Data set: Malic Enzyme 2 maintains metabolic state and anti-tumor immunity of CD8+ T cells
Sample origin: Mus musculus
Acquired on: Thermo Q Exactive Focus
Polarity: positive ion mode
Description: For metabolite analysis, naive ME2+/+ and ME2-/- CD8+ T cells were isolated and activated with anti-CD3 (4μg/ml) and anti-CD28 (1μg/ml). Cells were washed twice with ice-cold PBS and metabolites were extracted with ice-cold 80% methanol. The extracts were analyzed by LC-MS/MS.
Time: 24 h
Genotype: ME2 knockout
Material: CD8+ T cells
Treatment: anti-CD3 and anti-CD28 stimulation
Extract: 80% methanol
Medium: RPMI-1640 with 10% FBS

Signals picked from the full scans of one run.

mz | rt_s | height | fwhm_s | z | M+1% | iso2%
242.973 | 1532 | 2.0e5 | 20 | - | - | -
153.139 | 1532 | 1.5e5 | 15 | - | - | -
299.258 | 1532 | 1.3e5 | 12 | - | - | -
907.246 | 1535 | 1.6e5 | 14 | - | - | -
710.186 | 1535 | 1.4e5 | 27 | - | - | -
297.240 | 1535 | 1.4e5 | 17 | - | - | -
897.004 | 1535 | 1.4e5 | 8 | - | - | -
961.077 | 1535 | 1.3e5 | 7 | - | - | -
753.472 | 1535 | 1.3e5 | 5 | - | - | -
451.363 | 1535 | 1.2e5 | 14 | - | - | -
305.053 | 1536 | 4.6e5 | 38 | - | - | -
468.389 | 1536 | 4.0e5 | 16 | - | - | -
475.297 | 1536 | 2.5e5 | 15 | - | - | -
504.320 | 1536 | 2.2e5 | 9 | - | - | -
492.324 | 1536 | 1.5e5 | 15 | - | - | -
460.294 | 1536 | 1.5e5 | 14 | - | - | -
385.292 | 1536 | 1.2e5 | 6 | - | - | -
548.346 | 1536 | 1.1e5 | 7 | - | - | -
319.284 | 1537 | 9.2e5 | 28 | 1 | 20 | -
336.311 | 1537 | 8.0e5 | 27 | 1 | 21 | -
283.071 | 1537 | 5.3e5 | 36 | - | - | -
172.133 | 1537 | 4.2e5 | 34 | - | - | -
363.310 | 1537 | 3.7e5 | 21 | - | - | -
424.363 | 1537 | 3.2e5 | 12 | - | - | -
906.995 | 1537 | 3.0e5 | 14 | - | - | -
989.358 | 1537 | 2.9e5 | 7 | - | - | -
837.458 | 1537 | 2.7e5 | 5 | - | - | -
308.279 | 1537 | 2.5e5 | 30 | - | - | -
333.300 | 1537 | 2.5e5 | 29 | - | - | -
355.245 | 1537 | 2.2e5 | 27 | - | - | -
276.196 | 1537 | 2.1e5 | 35 | - | - | -
371.163 | 1537 | 1.9e5 | 7 | - | - | -
907.079 | 1537 | 1.9e5 | 14 | - | - | -
556.442 | 1537 | 1.7e5 | 18 | - | - | -
432.280 | 1537 | 1.5e5 | 28 | - | - | -
292.284 | 1537 | 1.5e5 | 17 | - | - | -
394.353 | 1537 | 1.4e5 | 20 | - | - | -
333.263 | 1537 | 1.4e5 | 17 | - | - | -
343.295 | 1537 | 1.4e5 | 6 | - | - | -
313.235 | 1537 | 1.3e5 | 16 | - | - | -
344.226 | 1537 | 1.2e5 | 9 | - | - | -
138.091 | 1537 | 1.2e5 | 17 | - | - | -
91.054 | 1537 | 1.2e5 | 12 | - | - | -
396.332 | 1537 | 1.1e5 | 12 | - | - | -
329.316 | 1538 | 2.3e6 | 36 | 1 | 22 | -
161.071 | 1538 | 8.1e5 | 37 | - | - | -
227.200 | 1538 | 6.2e5 | 32 | 1 | 16 | -
368.259 | 1538 | 5.9e5 | 34 | 1 | 20 | -
346.277 | 1538 | 5.6e5 | 31 | - | - | -
156.138 | 1538 | 5.3e5 | 36 | - | - | -
335.279 | 1538 | 5.1e5 | 26 | 1 | 18 | -
380.337 | 1538 | 4.7e5 | 21 | - | - | -
290.269 | 1538 | 4.7e5 | 36 | - | - | -
280.263 | 1538 | 4.7e5 | 34 | - | - | -
352.306 | 1538 | 4.5e5 | 29 | - | - | -
291.253 | 1538 | 3.9e5 | 27 | - | - | -
304.230 | 1538 | 3.9e5 | 32 | - | - | -
275.258 | 1538 | 3.3e5 | 29 | - | - | -
350.326 | 1538 | 3.0e5 | 25 | - | - | -
341.266 | 1538 | 3.0e5 | 30 | - | - | -
512.416 | 1538 | 2.9e5 | 11 | - | - | -
307.045 | 1538 | 2.4e5 | 42 | - | - | -
350.290 | 1538 | 2.3e5 | 11 | - | - | -
305.269 | 1538 | 2.2e5 | 28 | - | - | -
989.449 | 1538 | 2.1e5 | 7 | - | - | -
408.179 | 1538 | 1.9e5 | 43 | - | - | -
906.909 | 1538 | 1.9e5 | 8 | - | - | -
255.232 | 1538 | 1.8e5 | 34 | - | - | -
109.101 | 1538 | 1.8e5 | 60 | - | - | -
303.289 | 1538 | 1.7e5 | 5 | - | - | -
520.333 | 1538 | 1.7e5 | 20 | - | - | -
364.342 | 1538 | 1.6e5 | 33 | - | - | -
989.176 | 1538 | 1.6e5 | 9 | - | - | -
286.220 | 1538 | 1.5e5 | 15 | - | - | -
311.219 | 1538 | 1.4e5 | 19 | - | - | -
296.258 | 1538 | 1.4e5 | 22 | - | - | -
366.321 | 1538 | 1.4e5 | 24 | - | - | -
272.258 | 1538 | 1.3e5 | 35 | - | - | -
289.274 | 1538 | 1.3e5 | 24 | - | - | -
349.295 | 1538 | 1.3e5 | 5 | - | - | -
359.204 | 1538 | 1.3e5 | 10 | - | - | -
508.325 | 1538 | 1.2e5 | 6 | - | - | -
261.242 | 1538 | 1.2e5 | 11 | - | - | -
608.385 | 1538 | 1.2e5 | 10 | - | - | -
268.263 | 1539 | 6.3e5 | 36 | 1 | 21 | -
136.062 | 1539 | 2.4e5 | 45 | - | - | -
322.295 | 1539 | 2.0e5 | 31 | - | - | -
85.051 | 1539 | 2.0e5 | 63 | - | - | -
376.318 | 1539 | 1.9e5 | 24 | - | - | -
989.539 | 1539 | 1.8e5 | 13 | - | - | -
149.060 | 1539 | 1.4e5 | 26 | - | - | -
173.132 | 1539 | 1.3e5 | 16 | - | - | -
179.118 | 1540 | 3.1e5 | 36 | - | - | -
320.256 | 1540 | 1.7e5 | 35 | - | - | -
476.307 | 1540 | 1.4e5 | 20 | - | - | -
388.254 | 1540 | 1.2e5 | 16 | - | - | -
268.104 | 1541 | 2.6e5 | 45 | - | - | -
202.180 | 1542 | 1.3e5 | 28 | - | - | -
221.089 | 1542 | 1.3e5 | 20 | - | - | -
564.359 | 1543 | 1.5e5 | 10 | - | - | -
139.123 | 1544 | 2.4e5 | 16 | - | - | -
686.440 | 1545 | 1.8e5 | 17 | - | - | -
181.170 | 1545 | 1.3e5 | 9 | - | - | -
244.264 | 1546 | 1.9e5 | 9 | - | - | -
721.507 | 1548 | 3.0e5 | 17 | - | - | -
224.176 | 1548 | 1.4e5 | 11 | - | - | -
708.512 | 1549 | 1.4e5 | 15 | - | - | -
219.174 | 1550 | 3.8e5 | 6 | 1 | 15 | -
223.098 | 1550 | 1.5e5 | 9 | - | - | -
722.511 | 1551 | 1.5e5 | 17 | - | - | -
209.082 | 1553 | 2.1e5 | 9 | - | - | -
167.154 | 1555 | 5.2e5 | 8 | - | - | -
